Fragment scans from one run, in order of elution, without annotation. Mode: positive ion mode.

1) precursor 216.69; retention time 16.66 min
110.70=13
112.62=7
120.70=15
126.69=7
128.73=17
146.76=12
171.32=6
172.61=20
174.81=14
198.76=100

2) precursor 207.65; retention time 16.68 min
72.90=100
104.72=17
129.87=18
132.52=14
144.19=35
174.96=10
175.89=14
189.86=9
193.08=73
198.13=31

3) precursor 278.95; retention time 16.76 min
122.88=17
139.65=28
148.91=90
162.83=63
204.64=100
232.78=54
249.93=15
261.00=17
263.42=12
264.62=34

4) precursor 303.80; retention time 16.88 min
130.67=15
219.84=4
241.12=8
250.61=17
274.49=27
285.31=13
289.66=100

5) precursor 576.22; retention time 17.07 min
182.94=8
210.80=37
223.06=15
251.03=54
325.97=100
432.94=15
439.04=21
460.93=40
519.78=5
539.94=10

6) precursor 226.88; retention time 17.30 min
95.16=21
114.14=32
126.59=37
142.20=21
154.74=83
157.02=25
162.92=12
185.56=21
197.11=32
208.84=100

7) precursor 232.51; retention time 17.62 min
112.77=100
153.53=85
171.74=31
173.45=6
188.59=26
199.69=54
201.81=14
214.19=15
217.94=40

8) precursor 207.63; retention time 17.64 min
72.79=43
86.64=27
157.37=19
160.90=54
164.90=31
190.70=65
192.09=78
192.96=48
196.77=21
207.65=100

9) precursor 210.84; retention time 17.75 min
66.95=6
123.06=6
132.98=7
140.94=12
148.94=100
167.83=8
174.45=7
178.79=29
192.60=41
207.15=8

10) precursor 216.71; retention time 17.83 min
83.15=18
110.72=33
128.08=19
128.99=16
159.67=21
172.06=27
172.97=20
181.04=12
187.36=22
198.65=100

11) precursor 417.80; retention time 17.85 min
151.81=25
158.87=39
297.71=54
302.14=56
315.01=50
340.98=31
370.88=45
387.40=96
400.28=24
403.03=100

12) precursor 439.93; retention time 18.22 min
125.49=13
210.74=50
228.29=9
282.86=9
291.11=14
324.00=100
325.47=38
350.51=12
385.53=8
389.91=8

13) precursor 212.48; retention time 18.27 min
84.91=23
114.72=64
128.96=71
150.07=100
179.74=39
180.82=80
182.88=30
193.66=21
194.94=79
197.50=21

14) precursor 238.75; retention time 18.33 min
73.90=3
89.02=6
108.85=5
116.42=4
162.83=100
220.60=21
223.36=9
224.46=6
234.98=12
239.08=16

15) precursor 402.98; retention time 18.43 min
203.27=50
241.88=26
328.50=38
339.69=20
346.23=100
373.42=58
384.70=21
388.71=23
392.36=21
396.51=87

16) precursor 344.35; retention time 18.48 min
190.45=25
228.95=30
255.88=27
266.54=50
268.96=12
277.93=91
294.82=75
298.52=19
321.14=45
326.97=100

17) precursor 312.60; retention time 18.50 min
204.72=33
223.08=44
238.81=48
242.87=80
257.38=46
278.92=40
294.83=100
295.88=37
298.53=70
312.49=45

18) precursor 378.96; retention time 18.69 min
219.04=30
241.25=15
316.42=12
334.22=30
346.83=100
348.57=12
350.18=13
356.37=19
364.90=28
367.01=14

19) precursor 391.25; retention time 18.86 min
148.95=58
166.99=35
278.81=44
298.53=18
321.12=42
346.01=41
348.19=17
372.57=12
374.02=16
381.68=100

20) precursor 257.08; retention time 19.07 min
140.84=66
158.75=63
171.68=70
198.83=60
210.85=66
231.15=74
234.99=34
238.16=74
239.04=100
242.83=37

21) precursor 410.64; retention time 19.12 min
184.89=30
293.17=61
299.20=46
355.12=20
382.33=11
384.53=100
386.55=15
395.61=13
401.91=57
410.56=46

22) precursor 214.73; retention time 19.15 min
84.00=11
126.78=25
144.81=17
154.80=16
157.63=100
158.60=10
176.38=11
182.73=10
195.78=15
196.91=17

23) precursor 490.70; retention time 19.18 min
228.56=23
278.11=47
400.90=34
414.91=100
429.73=11
473.12=40
474.08=12
476.02=33
482.15=5

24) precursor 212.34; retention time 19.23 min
131.20=18
148.64=29
149.87=14
176.59=100
179.52=23
180.73=12
193.75=38
194.89=59
197.64=13
198.99=16

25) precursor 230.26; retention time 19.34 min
108.95=13
120.99=13
148.79=17
173.11=12
182.13=16
184.63=37
193.97=14
194.95=8
212.54=100
215.41=40

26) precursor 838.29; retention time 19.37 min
337.01=4
365.06=24
577.23=20
581.04=11
594.16=100
609.23=71
745.16=8
788.00=20
821.43=13
822.45=8

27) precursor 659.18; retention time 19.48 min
226.81=26
228.89=12
244.93=27
343.96=58
369.82=13
491.08=100
524.29=13
593.61=35
614.13=27
615.21=20

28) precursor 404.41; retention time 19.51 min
120.16=73
264.18=19
314.72=95
348.58=25
351.34=37
362.69=29
380.97=31
381.77=100
390.35=26
394.10=29

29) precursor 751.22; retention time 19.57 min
325.89=13
342.11=18
389.69=7
391.78=5
419.99=4
461.05=19
489.01=100
489.65=5
588.03=17
733.35=5

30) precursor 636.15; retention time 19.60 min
232.92=12
260.81=18
357.99=8
376.01=100
379.04=3
407.89=3
493.03=35
521.10=55
521.77=3
576.13=4

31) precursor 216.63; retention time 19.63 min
143.07=24
161.11=26
173.10=45
180.84=32
183.51=45
188.45=27
198.68=100
199.69=20
203.41=18
205.10=23

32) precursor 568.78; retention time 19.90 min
196.89=16
229.93=100
231.03=12
436.86=38
448.68=14
467.17=13
488.59=22
507.48=12
531.78=14
550.14=19

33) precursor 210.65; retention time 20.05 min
80.66=7
86.72=11
135.15=7
148.95=100
177.71=28
178.56=7
181.33=14
192.82=54
195.52=28
196.71=8

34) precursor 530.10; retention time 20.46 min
154.85=12
228.97=100
244.97=8
301.93=56
371.09=16
376.03=97
398.55=20
399.17=25
484.02=11
512.17=12

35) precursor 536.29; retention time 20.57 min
249.68=100
298.50=58
308.43=40
414.87=63
440.26=44
461.02=38
474.74=25
502.66=84
503.36=88
514.42=29

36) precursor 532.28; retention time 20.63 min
228.86=100
230.02=58
302.01=24
303.00=36
370.78=27
371.92=24
375.96=44
376.96=57
487.11=23
513.12=22

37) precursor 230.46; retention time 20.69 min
108.88=18
160.34=16
161.06=10
166.75=4
171.14=10
183.37=26
186.01=55
212.62=100
216.73=21
230.32=15

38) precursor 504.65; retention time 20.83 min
216.00=33
254.74=25
271.65=30
300.59=39
415.25=30
433.72=100
439.86=62
482.13=33
483.33=33
492.32=24

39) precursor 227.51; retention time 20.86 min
110.85=17
164.65=37
176.58=19
185.55=17
194.74=58
198.72=24
203.61=33
208.97=100
210.93=22
213.56=19

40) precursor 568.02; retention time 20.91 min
261.74=56
420.01=74
423.84=52
445.66=65
454.50=62
481.12=81
506.12=58
514.69=50
524.05=46
540.56=100

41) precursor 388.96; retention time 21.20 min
229.03=50
278.80=16
283.29=50
309.12=28
324.06=100
332.81=16
370.88=94
373.64=32
378.90=66
379.70=14

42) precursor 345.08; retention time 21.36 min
205.84=8
229.02=100
251.22=11
274.51=9
279.40=34
280.67=10
286.62=14
297.93=9
318.66=6
330.26=8

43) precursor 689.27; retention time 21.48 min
211.00=8
228.91=40
251.02=45
318.82=8
391.87=14
439.01=100
461.08=96
546.27=6
552.17=34
671.24=13

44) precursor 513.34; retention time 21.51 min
244.82=94
355.07=70
385.29=29
414.22=100
446.35=27
453.02=29
482.27=35
494.25=41
503.82=31
508.23=26

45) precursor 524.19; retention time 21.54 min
243.33=6
332.75=10
402.08=10
425.13=100
425.91=42
449.11=8
450.50=7
461.61=9
466.69=15
520.41=10

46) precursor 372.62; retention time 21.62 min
222.89=16
228.98=23
293.52=47
297.30=17
304.64=21
307.71=21
315.43=19
337.33=30
350.02=100
352.49=27

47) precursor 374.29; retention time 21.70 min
229.00=58
260.36=36
280.63=36
293.72=100
307.55=100
308.96=68
310.19=39
318.45=32
356.10=76
359.34=35

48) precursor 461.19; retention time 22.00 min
296.52=31
336.57=100
340.50=56
353.63=70
358.54=62
386.02=23
395.68=36
429.11=49
433.24=23
445.43=19

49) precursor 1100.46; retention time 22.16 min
547.24=9
577.29=10
594.23=61
609.14=17
626.98=14
741.39=12
824.87=10
838.15=100
871.35=21
1083.40=28

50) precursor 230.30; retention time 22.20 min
88.89=40
142.75=20
155.94=20
172.04=25
212.84=100
214.35=18
215.60=6
220.02=24
224.68=13

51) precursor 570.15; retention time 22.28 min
430.34=11
441.18=11
455.28=15
470.03=12
475.57=10
513.55=9
523.47=9
525.37=100
561.35=52
562.30=19

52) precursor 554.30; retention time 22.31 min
166.68=33
261.11=100
314.30=37
323.88=86
375.34=46
375.98=36
473.79=59
481.46=74
489.06=57
536.14=33

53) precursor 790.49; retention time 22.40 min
232.64=10
285.79=12
383.04=100
391.26=12
398.82=15
504.82=10
530.29=27
627.21=15
661.18=14
712.14=11

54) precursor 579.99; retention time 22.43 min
403.20=32
450.25=64
512.82=53
513.75=32
522.22=31
534.21=100
534.86=91
535.58=53
548.22=61
560.95=37

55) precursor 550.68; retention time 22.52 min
229.76=38
244.87=86
262.82=71
359.53=29
435.77=39
446.61=27
479.15=53
497.11=82
506.94=100
508.10=59

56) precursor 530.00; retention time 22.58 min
375.82=32
423.07=23
444.97=43
474.83=100
493.42=37
508.19=42
511.78=27
515.68=32
520.77=42
525.80=32

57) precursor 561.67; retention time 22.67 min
244.70=21
262.88=21
289.40=27
414.76=18
430.84=100
431.67=23
433.12=19
495.12=58
517.82=28
554.26=18

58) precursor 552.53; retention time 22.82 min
210.71=57
229.79=50
324.14=100
325.04=38
424.99=46
438.62=30
473.05=33
480.27=64
498.07=38
525.14=38

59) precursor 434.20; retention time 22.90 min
276.88=34
324.69=84
345.59=5
346.94=12
352.58=11
376.78=18
384.69=27
397.35=100
410.66=75

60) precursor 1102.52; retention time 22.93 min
338.03=26
577.58=34
594.12=60
595.26=100
596.29=36
629.34=27
840.21=94
872.47=26
873.37=70
1085.31=28

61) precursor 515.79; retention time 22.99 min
352.84=20
384.44=23
401.55=28
410.29=42
441.91=28
444.90=33
458.94=100
464.06=16
471.19=32
498.72=27

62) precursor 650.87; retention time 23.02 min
302.74=14
357.56=43
399.10=50
495.22=18
583.04=24
599.66=100
601.01=23
606.02=71
619.28=24
641.14=16

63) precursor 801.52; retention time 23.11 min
439.22=23
522.23=20
543.90=18
546.78=44
559.21=100
564.48=22
616.19=53
642.49=20
757.05=73
760.67=52

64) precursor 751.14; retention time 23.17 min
292.66=100
376.03=14
443.14=61
600.06=12
619.83=60
621.28=19
635.48=69
658.11=47
694.04=12
701.26=15

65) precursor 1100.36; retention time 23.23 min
336.91=12
364.93=9
577.30=26
594.07=56
821.34=17
838.25=100
843.45=9
871.23=39
1001.49=14
1083.42=13

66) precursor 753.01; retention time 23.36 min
523.82=19
562.28=20
635.39=100
636.10=29
653.32=91
663.18=29
679.56=41
717.93=25
735.49=20
744.52=48

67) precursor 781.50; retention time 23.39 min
340.18=79
601.33=78
613.07=45
618.94=62
650.14=48
658.84=47
674.84=54
681.27=100
701.21=75
735.04=54

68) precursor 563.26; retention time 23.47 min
226.84=25
344.00=100
345.08=23
427.04=8
454.34=10
455.07=17
471.90=70
473.03=26
498.82=12
540.12=10

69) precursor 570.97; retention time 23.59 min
202.76=22
399.15=16
457.47=19
475.53=17
516.18=16
525.64=100
540.31=12
555.41=12
561.35=45
562.70=78

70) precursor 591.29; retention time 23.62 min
226.93=11
419.15=100
433.20=50
442.37=13
467.68=14
491.71=53
492.35=22
518.33=15
532.19=63
540.88=12

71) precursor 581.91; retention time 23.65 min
327.64=6
396.15=9
411.26=7
424.46=20
433.29=26
458.91=7
482.87=27
523.56=37
524.45=13
532.34=100

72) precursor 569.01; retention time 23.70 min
290.89=24
301.45=37
410.14=29
438.61=27
441.15=27
454.91=59
499.78=55
525.43=100
546.38=34
561.38=25

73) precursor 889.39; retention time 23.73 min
285.94=4
337.07=3
383.03=79
506.20=4
514.12=4
627.19=100
661.06=12
790.31=8
823.24=3
871.33=5

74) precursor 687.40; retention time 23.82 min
287.76=35
440.06=100
465.96=13
471.65=27
525.97=23
538.22=22
583.06=21
618.90=32
631.37=68
644.90=13

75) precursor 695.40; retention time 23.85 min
282.72=73
331.10=74
498.10=7
511.94=6
582.38=100
584.74=4
678.33=15

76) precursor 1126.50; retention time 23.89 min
539.89=9
566.07=9
584.42=26
684.22=17
733.56=9
782.40=41
783.42=14
926.56=22
927.34=30
928.45=100

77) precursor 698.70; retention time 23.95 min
439.95=37
462.16=100
463.35=38
539.65=62
554.35=34
555.19=98
590.42=63
619.31=29
652.91=29
690.28=37

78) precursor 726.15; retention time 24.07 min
582.15=26
593.65=26
602.24=55
604.39=33
608.04=17
617.45=100
618.19=43
620.78=17
659.29=17
704.36=20

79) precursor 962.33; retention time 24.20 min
325.94=5
425.10=4
471.06=6
541.98=3
548.17=28
570.17=11
717.09=10
740.20=24
792.28=100
887.30=13

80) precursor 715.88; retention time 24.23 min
229.06=28
398.91=30
493.12=42
496.02=37
584.94=29
607.38=100
635.77=30
650.60=37
665.34=38
687.10=26

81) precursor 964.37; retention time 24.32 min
548.05=17
549.19=17
570.08=8
571.16=11
718.26=9
741.14=22
792.35=17
793.29=100
794.29=19
888.25=17

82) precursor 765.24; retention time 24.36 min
396.55=27
496.05=43
500.67=30
521.93=31
560.07=38
584.82=20
613.10=45
641.05=100
687.19=17
700.15=15

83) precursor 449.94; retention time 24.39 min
176.75=4
222.69=3
229.72=13
234.94=10
315.77=3
378.02=15
410.77=7
418.05=9
430.87=2
433.09=100

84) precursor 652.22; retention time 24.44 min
225.81=20
244.47=25
251.13=24
373.97=57
561.30=100
572.78=21
601.37=23
607.70=28
609.50=21
629.60=29

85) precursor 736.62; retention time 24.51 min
319.96=22
478.28=44
490.65=22
522.15=74
541.71=30
572.43=100
627.81=19
645.89=29
675.02=24
715.12=99

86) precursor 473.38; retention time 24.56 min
234.88=24
336.26=19
368.66=24
406.17=19
415.72=24
416.83=40
420.86=26
439.04=100
450.08=82
462.19=19

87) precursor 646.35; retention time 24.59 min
231.81=48
272.00=20
443.30=27
460.48=46
518.35=13
548.92=12
566.20=12
600.33=11
605.37=100
628.22=6

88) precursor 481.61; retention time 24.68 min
314.30=85
384.22=86
392.74=52
399.74=29
414.89=24
417.41=62
423.12=86
431.23=65
443.85=51
453.36=100

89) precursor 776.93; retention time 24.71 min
539.68=25
636.69=33
642.87=44
654.01=43
669.53=78
680.39=39
685.05=38
712.35=100
726.63=96
733.11=46

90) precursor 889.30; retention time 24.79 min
337.07=3
383.06=70
398.99=2
530.04=3
604.15=2
627.19=100
633.05=3
643.34=3
661.28=16
790.20=5

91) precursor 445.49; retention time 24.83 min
136.34=23
234.58=46
275.06=30
278.87=26
310.54=37
383.02=100
412.83=42
417.01=44
429.04=20
430.39=46

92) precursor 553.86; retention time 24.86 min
420.25=25
422.86=21
459.02=49
460.05=36
463.96=37
488.28=100
505.69=32
516.26=61
529.97=25
543.98=33

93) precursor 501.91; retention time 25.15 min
220.80=100
303.28=51
319.06=40
355.77=80
362.68=41
375.88=56
382.87=31
447.12=96
483.50=44
487.58=34

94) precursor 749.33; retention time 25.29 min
233.00=27
418.79=30
504.16=25
625.19=75
632.85=23
634.11=92
705.29=64
716.94=100
720.49=25
731.07=31

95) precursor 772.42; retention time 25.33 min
339.90=22
377.11=21
400.10=12
453.02=7
473.00=40
474.21=5
494.93=31
590.08=50
674.54=33
709.14=100

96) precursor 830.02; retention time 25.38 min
341.90=52
401.35=47
562.58=35
584.19=47
651.50=48
697.07=100
698.04=49
764.10=79
778.06=49
806.27=72

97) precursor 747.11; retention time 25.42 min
260.95=23
375.79=16
484.16=9
532.60=4
604.10=32
631.96=100
644.02=7
699.20=5
702.91=6
717.32=6

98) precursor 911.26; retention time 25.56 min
435.14=38
519.70=26
524.46=50
649.36=20
683.98=29
736.15=41
784.60=27
812.21=40
855.20=54
874.57=100

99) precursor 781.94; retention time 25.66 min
313.97=50
427.42=42
511.52=76
538.34=40
589.99=40
591.09=58
622.19=52
694.02=54
751.22=41
763.71=100

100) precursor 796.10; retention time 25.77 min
544.14=33
567.02=31
599.14=24
649.89=20
656.27=43
671.98=40
689.95=23
741.69=22
743.45=34
746.03=100

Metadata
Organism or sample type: Glutamicibacter arilaitensis
Acquired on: impact
Sample: setting: small scale culture; treatment: untreated (no desferrioxamine); medium: 10% liquid cheese curd medium; strain: JB182; extract: crude extract
Data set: fractionated extractions JB182 qTOF Fractions D E F
